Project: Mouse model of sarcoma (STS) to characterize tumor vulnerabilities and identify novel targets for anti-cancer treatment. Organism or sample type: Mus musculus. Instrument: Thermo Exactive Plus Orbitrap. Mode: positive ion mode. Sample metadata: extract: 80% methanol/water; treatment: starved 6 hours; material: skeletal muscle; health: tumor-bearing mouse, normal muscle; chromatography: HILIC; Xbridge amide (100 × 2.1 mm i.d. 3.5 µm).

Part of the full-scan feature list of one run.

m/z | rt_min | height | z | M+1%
137.944 | 9.07 | 2.3e6 | - | -
290.884 | 9.09 | 8.3e6 | - | -
628.803 | 9.09 | 1.2e6 | - | -
176.876 | 9.13 | 5.0e7 | 1 | 1
274.853 | 9.13 | 8.8e5 | 1 | 5
180.872 | 9.13 | 7.8e5 | - | -
428.796 | 9.13 | 5.2e5 | - | -
330.819 | 9.15 | 1.3e6 | 1 | 4
94.930 | 9.17 | 1.4e7 | - | -
96.928 | 9.17 | 2.1e6 | - | -
294.930 | 9.17 | 6.0e5 | - | -
278.952 | 9.17 | 5.1e5 | 1 | 15
314.788 | 9.19 | 8.2e5 | - | -
94.930 | 9.23 | 8.5e6 | - | -
156.042 | 9.25 | 2.1e6 | 1 | 5
160.902 | 9.27 | 1.0e7 | 1 | 1
218.944 | 9.27 | 4.2e6 | 1 | 4
144.928 | 9.29 | 1.5e7 | 1 | 1
300.947 | 9.29 | 4.1e6 | 1 | 7
78.956 | 9.29 | 1.7e6 | - | -
382.950 | 9.29 | 1.4e6 | 1 | 8
258.936 | 9.29 | 1.0e6 | - | -
324.908 | 9.29 | 9.5e5 | - | -
250.892 | 9.29 | 8.0e5 | - | -
180.904 | 9.29 | 5.8e5 | - | -
266.866 | 9.29 | 5.0e5 | - | -
284.973 | 9.31 | 1.6e7 | 1 | 6
202.970 | 9.31 | 6.3e6 | 1 | 4
120.966 | 9.31 | 3.5e6 | 1 | 2
242.962 | 9.31 | 3.4e6 | 1 | 4
308.934 | 9.31 | 2.9e6 | 1 | 5
390.937 | 9.31 | 1.2e6 | 1 | 8
266.923 | 9.31 | 1.0e6 | - | -
464.953 | 9.31 | 7.1e5 | 1 | 11
348.927 | 9.31 | 5.0e5 | - | -
366.976 | 9.33 | 3.8e6 | 1 | 10
448.979 | 9.33 | 2.0e6 | 1 | 10
530.983 | 9.33 | 9.4e5 | 1 | 14
472.940 | 9.33 | 7.7e5 | 1 | 11
554.943 | 9.33 | 5.4e5 | 1 | 16
268.999 | 9.35 | 5.7e7 | 1 | 7
186.996 | 9.35 | 3.1e7 | 1 | 5
351.002 | 9.35 | 9.9e6 | 1 | 9
292.960 | 9.35 | 9.3e6 | 1 | 5
433.005 | 9.35 | 7.0e6 | 1 | 10
374.963 | 9.35 | 3.7e6 | 1 | 8
515.008 | 9.35 | 3.5e6 | 1 | 13
250.949 | 9.35 | 3.1e6 | 1 | 3
456.966 | 9.35 | 2.5e6 | 1 | 10
538.970 | 9.35 | 1.7e6 | 1 | 12
597.012 | 9.35 | 1.3e6 | 1 | 15
254.983 | 9.35 | 1.2e6 | 1 | 5
398.924 | 9.35 | 1.1e6 | - | -
144.985 | 9.35 | 1.0e6 | - | -
480.928 | 9.35 | 8.2e5 | 1 | 11
620.972 | 9.35 | 8.2e5 | 1 | 13
562.931 | 9.35 | 6.4e5 | 1 | 11
679.014 | 9.35 | 5.6e5 | 1 | 21
414.956 | 9.35 | 5.6e5 | 1 | 9
496.959 | 9.35 | 4.9e5 | 1 | 37
104.992 | 9.37 | 5.2e7 | 1 | 2
128.954 | 9.37 | 3.8e7 | 1 | 1
226.988 | 9.37 | 9.6e6 | 1 | 5
332.953 | 9.37 | 1.6e6 | 1 | 7
210.957 | 9.39 | 4.9e5 | - | -
164.930 | 9.41 | 1.3e6 | - | -
262.982 | 9.41 | 7.8e5 | - | -
142.948 | 9.41 | 6.9e5 | - | -
247.004 | 9.41 | 5.7e5 | 1 | 11
274.910 | 9.43 | 7.9e5 | - | -
168.946 | 9.45 | 5.2e5 | - | -
140.068 | 9.47 | 6.8e5 | 1 | 5
95.060 | 9.51 | 1.9e6 | - | -
98.975 | 9.55 | 1.6e6 | - | -
113.090 | 9.58 | 6.2e5 | - | -
95.061 | 9.62 | 5.4e6 | 1 | 6
124.025 | 9.65 | 5.8e5 | - | -
112.087 | 9.67 | 1.1e7 | 1 | 6
98.975 | 9.74 | 1.9e6 | - | -
124.025 | 9.90 | 5.2e5 | - | -
98.976 | 9.92 | 2.0e6 | - | -
116.986 | 9.92 | 5.2e5 | - | -
98.976 | 10.00 | 1.8e6 | - | -
301.153 | 10.24 | 5.3e5 | 1 | 10
246.182 | 10.42 | 7.5e6 | 1 | 12
98.975 | 10.42 | 2.0e6 | - | -
203.151 | 10.42 | 1.2e6 | 1 | 8
124.025 | 10.42 | 6.3e5 | - | -
179.129 | 10.47 | 4.6e6 | 2 | 17
357.250 | 10.47 | 3.4e6 | 1 | 19
161.129 | 10.49 | 6.5e5 | - | -
84.081 | 10.56 | 1.1e6 | - | -
161.129 | 10.59 | 1.1e6 | 1 | 6
191.139 | 10.59 | 7.1e5 | 1 | 9
156.077 | 10.59 | 6.9e5 | - | -
133.097 | 10.59 | 5.3e5 | 1 | 5
116.071 | 10.59 | 5.0e5 | 1 | 6
147.113 | 10.61 | 5.8e6 | 1 | 0
130.087 | 10.61 | 3.8e6 | 1 | 7
84.081 | 10.61 | 1.5e6 | 1 | 7
189.160 | 10.64 | 9.3e6 | 1 | 10
132.077 | 10.66 | 3.7e6 | 1 | 4
124.025 | 10.68 | 8.8e5 | - | -
175.119 | 10.73 | 2.5e7 | 1 | 7
123.055 | 10.98 | 7.1e5 | - | -
124.025 | 11.13 | 7.4e5 | - | -
124.025 | 11.38 | 8.6e5 | - | -
88.076 | 11.86 | 5.9e5 | - | -
124.025 | 12.12 | 8.8e5 | - | -
88.076 | 12.12 | 5.9e5 | - | -
98.976 | 12.25 | 1.4e6 | - | -
